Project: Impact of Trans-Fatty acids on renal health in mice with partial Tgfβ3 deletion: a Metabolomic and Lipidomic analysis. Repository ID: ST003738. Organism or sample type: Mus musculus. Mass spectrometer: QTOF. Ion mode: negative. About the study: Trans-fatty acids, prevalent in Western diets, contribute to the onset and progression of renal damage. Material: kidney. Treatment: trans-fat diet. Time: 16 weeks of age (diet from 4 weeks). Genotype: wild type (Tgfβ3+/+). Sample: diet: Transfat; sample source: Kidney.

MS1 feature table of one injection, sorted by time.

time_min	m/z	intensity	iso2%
4.40	656.395	1.3e3	-
4.40	437.231	1.2e3	-
4.40	627.441	1.2e3	-
4.40	463.289	1.2e3	-
4.40	520.199	1.1e3	-
4.40	356.166	1.0e3	-
4.40	176.952	1.0e3	-
4.42	385.191	2.5e3	-
4.42	391.135	2.3e3	-
4.42	481.206	1.7e3	-
4.42	455.207	1.5e3	-
4.42	422.153	1.4e3	-
4.42	441.191	1.2e3	-
4.42	467.190	1.2e3	-
4.42	469.151	1.1e3	-
4.42	492.185	1.1e3	-
4.42	518.091	9.5e2	-
4.42	393.133	9.4e2	-
4.43	357.173	1.8e3	-
4.43	377.229	1.1e3	-
4.43	510.160	1.1e3	-
4.43	313.182	9.5e2	-
4.43	580.361	9.1e2	-
4.45	463.231	1.5e3	-
4.45	436.132	1.5e3	-
4.45	152.901	1.3e3	-
4.47	563.090	1.2e3	-
4.52	305.249	1.4e3	-
4.57	594.378	1.7e3	-
4.62	310.177	9.5e2	-
4.65	606.040	3.3e3	-
4.65	303.031	9.6e2	-
4.67	397.230	1.5e3	-
4.68	352.854	1.8e3	-
4.68	502.224	1.6e3	-
4.68	506.198	9.5e2	-
4.68	532.302	9.3e2	-
4.70	376.950	1.2e3	-
4.70	230.956	9.7e2	-
4.72	206.988	3.5e3	-
4.73	578.085	9.8e2	-
4.78	435.288	1.8e3	-
4.78	463.288	9.9e2	-
4.88	429.182	1.1e3	-
4.90	411.207	2.3e3	-
4.90	620.233	2.2e3	30
4.90	417.150	1.5e3	-
4.90	444.181	1.0e3	-
4.90	395.229	9.9e2	-
4.90	489.248	9.6e2	-
4.90	463.243	9.2e2	-
4.92	443.223	4.1e3	-
4.92	349.237	2.2e3	-
4.92	391.224	1.7e3	-
4.92	486.228	1.4e3	-
4.92	462.149	1.3e3	-
4.92	448.168	1.3e3	-
4.92	507.222	1.3e3	-
4.92	495.167	1.1e3	-
4.92	546.213	9.8e2	-
4.92	536.176	9.6e2	-
4.92	383.189	9.4e2	-
4.93	415.228	3.6e3	-
4.93	429.244	1.8e3	-
4.93	518.201	1.2e3	-
4.95	468.183	1.2e3	-
4.95	389.228	1.0e3	-
4.97	473.277	2.8e3	-
4.97	428.183	1.2e3	-
4.97	482.166	9.9e2	-
4.97	194.990	9.2e2	-
4.98	492.195	2.9e3	40
5.00	151.923	1.5e3	-
5.00	447.272	1.1e3	-
5.00	429.187	1.1e3	-
5.00	570.209	9.8e2	-
5.02	299.259	1.6e3	-
5.05	441.203	1.1e3	-
5.20	331.264	1.7e3	-
5.23	235.925	1.8e3	-
5.23	281.967	1.1e3	-
5.25	255.940	1.0e3	-
5.32	180.917	1.6e3	-
5.32	682.058	1.4e3	-
5.32	243.889	9.2e2	-
5.33	224.965	3.7e3	-
5.35	236.953	1.5e3	-
5.37	327.034	9.8e2	-
5.38	651.104	1.6e3	-
5.38	625.105	9.8e2	-
5.40	437.815	9.2e2	-
5.43	253.920	2.0e3	-
5.43	118.941	9.5e2	-
5.45	164.931	1.1e3	-
5.47	577.086	1.5e3	-
5.47	209.929	1.0e3	-
5.48	149.908	2.0e3	-
5.48	352.859	1.9e3	-
5.48	244.972	1.8e3	-
5.50	325.275	2.4e3	-
